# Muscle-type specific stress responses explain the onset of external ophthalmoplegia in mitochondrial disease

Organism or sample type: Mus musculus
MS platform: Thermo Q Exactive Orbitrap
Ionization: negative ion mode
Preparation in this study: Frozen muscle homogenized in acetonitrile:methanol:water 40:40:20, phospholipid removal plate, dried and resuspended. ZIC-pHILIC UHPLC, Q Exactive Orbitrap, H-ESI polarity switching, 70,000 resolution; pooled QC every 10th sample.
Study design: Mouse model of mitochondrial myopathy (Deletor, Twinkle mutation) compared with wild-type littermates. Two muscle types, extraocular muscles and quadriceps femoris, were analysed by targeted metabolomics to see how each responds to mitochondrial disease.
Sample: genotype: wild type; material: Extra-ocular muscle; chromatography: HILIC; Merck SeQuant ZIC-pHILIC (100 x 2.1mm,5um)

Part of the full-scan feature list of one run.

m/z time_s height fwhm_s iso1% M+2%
173.118 144 9.2e5 17 - -
225.113 144 7.9e5 8 - -
130.087 144 5.1e5 17 - -
243.233 144 4.0e5 13 - -
143.108 145 2.5e6 15 - -
244.095 145 1.4e6 9 - -
178.129 145 4.5e5 9 - -
371.171 145 4.4e5 9 - -
525.282 145 4.3e5 12 - -
267.197 145 4.0e5 9 - -
299.150 145 3.3e5 7 - -
489.198 146 6.9e5 10 - -
280.264 146 5.4e5 22 - -
171.121 146 4.9e5 14 - -
398.328 146 4.3e5 20 - -
242.176 148 4.5e6 9 14 -
185.118 148 2.5e6 12 - -
142.602 148 1.1e6 6 - -
478.294 148 8.3e5 15 - -
226.181 148 5.7e5 16 - -
321.044 148 4.7e5 14 - -
144.111 148 3.2e5 14 - -
142.100 150 3.6e6 9 - -
187.098 150 1.3e6 9 - -
194.082 150 6.2e5 22 - -
164.113 150 6.0e5 20 - -
452.278 150 5.1e5 9 - -
197.118 150 4.3e5 6 - -
249.171 150 3.8e5 17 - -
248.080 150 3.7e5 17 - -
286.211 150 3.3e5 8 - -
165.041 151 9.9e5 14 - -
482.216 151 5.6e5 9 - -
219.176 151 4.3e5 23 - -
141.092 151 3.9e5 26 - -
60.021 151 2.5e5 30 - -
117.020 151 2.1e5 13 - -
129.092 152 1.5e6 13 - -
121.030 152 8.1e5 15 - -
315.145 152 6.6e5 15 - -
175.098 154 6.7e5 12 - -
514.284 154 4.9e5 8 - -
369.228 154 3.4e5 13 - -
243.171 154 2.7e5 12 - -
145.087 155 9.8e5 26 - -
286.079 155 7.2e5 10 - -
317.161 155 7.0e5 13 - -
197.082 155 4.8e5 15 - -
418.244 155 3.3e5 13 - -
271.191 157 1.6e6 10 16 -
301.202 157 5.5e5 20 - -
255.160 157 3.2e5 13 - -
171.103 158 4.2e6 15 13 -
135.092 158 3.3e6 10 - -
187.134 158 1.1e6 7 - -
213.113 158 7.0e5 23 - -
135.594 158 6.2e5 8 - -
153.019 158 5.4e5 19 - -
228.160 158 5.2e5 10 - -
157.105 158 4.3e5 19 - -
156.097 158 3.6e5 14 - -
86.025 158 2.2e5 9 - -
115.040 158 2.1e5 14 - -
127.077 159 4.4e5 14 - -
195.066 159 4.1e5 12 - -
179.071 160 3.4e6 10 13 -
229.156 160 4.9e5 12 - -
59.985 160 3.2e5 22 - -
154.087 160 2.5e5 12 - -
91.648 160 1.4e5 10 - -
183.103 161 2.3e6 15 17 -
300.182 161 1.3e6 9 - -
121.041 161 1.3e6 9 - -
207.054 161 6.0e5 9 - -
173.082 161 5.9e5 19 - -
169.123 161 5.8e5 13 - -
260.223 161 2.3e5 7 - -
405.265 161 2.2e5 7 - -
154.064 161 2.1e5 9 - -
163.071 162 1.1e6 7 - -
199.061 162 2.9e5 13 - -
227.092 162 2.0e5 8 - -
258.207 164 2.6e5 6 - -
269.176 164 1.6e5 9 - -
115.077 165 3.5e6 6 10 -
129.056 165 1.7e6 20 - -
243.124 165 4.2e5 16 - -
159.085 165 3.7e5 10 - -
212.093 165 3.1e5 7 - -
139.076 165 2.4e5 12 - -
167.108 165 1.9e5 10 - -
60.980 166 1.5e6 6 - -
60.988 166 1.1e6 9 - -
149.090 166 3.7e5 6 - -
299.186 166 3.5e5 8 - -
303.145 166 3.0e5 9 - -
155.035 166 2.2e5 6 - -
213.964 167 1.0e6 9 - -
145.123 167 8.4e5 8 - -
254.116 167 7.8e5 6 - -
112.986 167 7.7e5 7 - -
214.145 167 3.9e5 5 - -
202.109 167 3.5e5 6 - -
400.197 167 1.6e5 7 - -
175.134 167 1.5e5 9 - -
128.084 168 3.6e6 7 - -
157.087 168 3.2e6 6 11 -
172.991 168 2.3e6 17 - -
257.176 168 1.6e6 7 - -
173.118 168 1.3e6 7 - -
407.280 168 1.0e6 7 - -
128.586 168 6.9e5 7 - -
149.061 168 6.0e5 8 - -
201.077 168 4.4e5 12 - -
155.071 168 4.4e5 19 - -
125.061 168 4.4e5 20 - -
261.134 168 3.8e5 7 - -
206.082 168 3.1e5 6 - -
231.124 168 3.0e5 10 - -
121.077 169 4.8e6 6 - -
243.160 169 2.9e6 6 - -
190.145 169 2.7e6 9 12 -
171.012 169 2.4e6 6 - -
169.087 169 2.1e6 6 10 -
185.082 169 1.9e6 6 - -
199.098 169 1.9e6 20 - -
181.087 169 1.8e6 7 - -
131.071 169 1.8e6 6 - -
159.103 169 1.2e6 9 - -
114.069 169 1.2e6 5 - -
168.030 169 1.0e6 7 - -
150.097 169 8.0e5 5 - -
121.578 169 6.5e5 6 - -
287.186 169 5.6e5 5 - -
273.170 169 5.6e5 6 - -
237.125 169 5.4e5 37 - -
159.066 169 5.2e5 5 - -
215.092 169 5.2e5 9 - -
232.192 169 4.5e5 6 - -
192.041 169 4.3e5 6 - -
230.176 169 4.1e5 6 - -
172.098 169 3.7e5 8 - -
213.077 169 3.6e5 28 - -
285.171 169 3.4e5 6 - -
167.071 169 3.1e5 15 - -
333.155 169 3.0e5 5 - -
189.077 169 2.9e5 5 - -
135.045 169 2.9e5 7 - -
161.082 169 2.5e5 5 - -
143.071 170 2.4e6 6 - -
171.066 170 1.6e6 6 - -
178.051 170 1.2e6 5 - -
264.137 170 1.2e6 6 - -
229.144 170 1.1e6 6 - -
161.118 170 9.9e5 8 - -
317.124 170 9.6e5 6 - -
190.054 170 6.9e5 5 - -
158.058 170 6.1e5 5 - -
136.017 170 5.1e5 10 - -
156.012 170 3.3e5 51 - -
259.155 170 3.2e5 8 - -
157.051 170 2.9e5 5 - -
203.092 170 2.6e5 24 - -
145.051 170 1.7e5 6 - -
117.056 172 8.3e5 8 - -
103.040 174 3.8e5 8 - -
187.061 174 1.9e5 13 - -
60.988 176 1.3e6 7 - -
60.942 176 4.5e5 60 - -
116.072 177 2.6e5 33 - -
93.035 180 2.2e5 26 - -
114.056 180 1.7e5 10 - -
117.020 180 1.5e5 12 - -
166.054 181 1.2e6 54 - -
57.034 181 4.6e5 24 - -
147.066 182 3.4e5 12 - -
169.098 182 2.4e5 31 - -
60.021 183 2.6e5 27 - -
300.182 184 3.2e5 17 - -
179.011 186 1.4e6 43 - -
94.981 186 6.1e5 74 - -
242.007 187 2.8e5 23 - -
61.018 187 2.6e5 63 - -
61.044 188 4.7e5 70 - -
281.248 188 2.0e5 24 - -
59.997 189 2.9e5 50 - -
135.092 189 2.7e5 19 - -
60.968 189 2.5e5 35 - -
150.004 190 3.2e5 43 - -
61.031 190 2.4e5 88 - -
255.226 190 2.2e5 14 - -
271.191 190 1.7e5 8 - -
90.028 191 1.9e5 22 - -
75.009 193 2.9e6 3 - -
60.988 194 1.4e6 19 - -
218.103 194 7.0e5 10 - -
101.025 194 2.0e5 35 - -
269.212 194 1.7e5 12 - -
61.006 195 4.9e6 7 - -
60.981 196 3.1e6 9 - -
